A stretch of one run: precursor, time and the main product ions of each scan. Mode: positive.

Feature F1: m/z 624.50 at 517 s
610.1871	100
608.3840	91
608.7628	86
616.7460	85
355.0715	83
617.2462	82
597.7722	81
598.2723	81
618.2202	81
619.4940	71
489.2323	68
602.2386	68
609.2626	61
620.2498	54
602.3038	50
175.1081	48
289.1521	47
617.4703	45
612.1855	44
418.1916	42
619.7542	42
611.1913	41

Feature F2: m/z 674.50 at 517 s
489.2320	100
655.2819	94
655.7826	93
666.2759	64
289.1530	59
418.1962	58
656.2832	49
602.3179	43
666.7777	43
175.1092	39
490.2354	32
561.1819	30
667.2770	22
646.2823	21
389.1336	18
232.1304	15
419.1994	15
603.3192	15
656.7869	15
646.7780	14
242.0783	13
271.1424	13

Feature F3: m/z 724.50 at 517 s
713.3363	100
489.2265	87
289.1488	50
418.1909	46
715.2996	46
714.3331	44
602.3135	40
712.1859	37
704.2262	28
721.7773	26
704.7242	26
709.7727	24
702.2798	24
175.1072	24
701.7858	22
722.2796	22
490.2323	22
716.3041	20
710.2791	20
540.1312	19
720.7644	17
710.7955	16

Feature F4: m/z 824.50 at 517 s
822.4250	100
821.3192	64
811.4142	40
804.4211	37
800.9069	35
811.7572	35
804.0963	34
803.7737	33
816.4075	31
802.9927	30
816.7477	29
807.9074	27
810.3830	27
802.7936	27
803.1970	26
817.0754	25
811.0860	23
804.7598	23
801.4028	22
810.1727	21
807.3928	21
817.4126	20

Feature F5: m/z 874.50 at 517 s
864.4131	100
865.4161	47
866.4125	16
863.4562	10
576.2725	6
489.2315	5
867.4240	5
690.3124	5
747.3265	4
418.1936	4
846.4012	4
376.1874	3
602.3069	3
577.2740	3
633.2897	3
867.2975	3
861.6350	3
857.2333	3
857.6437	2
860.4060	2
857.4333	2
447.2343	2

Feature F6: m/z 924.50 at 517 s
902.3660	100
921.4494	51
920.4623	51
903.3693	47
904.3724	23
922.4468	20
905.3714	9
908.3763	5
906.3744	4
907.4453	3

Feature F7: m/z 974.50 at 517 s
959.3922	100
960.3961	56
962.4506	28
961.3926	26
963.4514	19
964.4688	17
966.3395	16
964.9800	14
965.4742	13
953.9745	12
953.3688	11
953.7308	8
958.4038	8
953.4867	7
954.4670	7
954.2440	7
959.2328	6
960.8483	6
936.3361	6
962.3509	6
966.2047	5
956.0157	5

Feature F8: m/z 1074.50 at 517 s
1051.4742	100
1050.4711	54
1052.4777	42
1072.4556	34
1053.4816	11
1058.3978	9
1059.4008	8
1071.5372	6
1071.2864	5
1054.4851	4
1071.7867	4
1071.0350	3
1060.3945	3
762.3212	3
1072.0387	2
489.2280	2

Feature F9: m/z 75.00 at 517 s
59.0504	100
69.0447	21
61.0401	11
70.0632	9
53.0019	8
58.0691	6
60.0496	6
57.0629	5
53.0391	5
56.0470	5
60.0801	4
51.0205	4
55.0548	3
61.0278	2

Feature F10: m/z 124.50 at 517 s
118.0878	100
70.0665	48
58.0662	43
59.0503	36
73.0660	19
59.0731	16
119.0911	14
91.0518	12
121.0312	11
84.0446	10
116.0709	9
65.0398	9
93.0617	9
72.0814	9
81.0712	9
74.0607	8
71.0733	8
108.0767	7
77.0392	7
93.0343	7
114.0923	7
102.0951	7

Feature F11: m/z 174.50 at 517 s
135.0451	100
162.1137	99
149.0240	79
91.0544	64
84.9594	63
70.0653	59
163.0388	56
107.0499	56
134.0642	51
95.0507	48
121.0310	46
67.0540	43
128.0672	41
117.0620	39
106.0663	37
118.0577	36
133.0681	36
156.0930	36
171.0937	35
93.0579	35
120.0827	34
157.0906	33

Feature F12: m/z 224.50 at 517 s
205.1564	100
149.0213	99
159.0641	46
165.0559	44
220.1817	40
211.1396	32
129.0676	31
217.1020	26
91.0522	26
145.1014	23
222.1098	23
177.0528	23
191.1516	22
119.0801	21
205.1135	20
177.1253	20
188.0708	20
128.0615	20
141.0009	20
178.1211	19
149.0950	18
206.1595	18

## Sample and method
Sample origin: Homo sapiens
Instrument: TripleTOF 5600+
Sample: method: SWATH positive mode; material: serum; clinical group: NASH without carcinoma
Title: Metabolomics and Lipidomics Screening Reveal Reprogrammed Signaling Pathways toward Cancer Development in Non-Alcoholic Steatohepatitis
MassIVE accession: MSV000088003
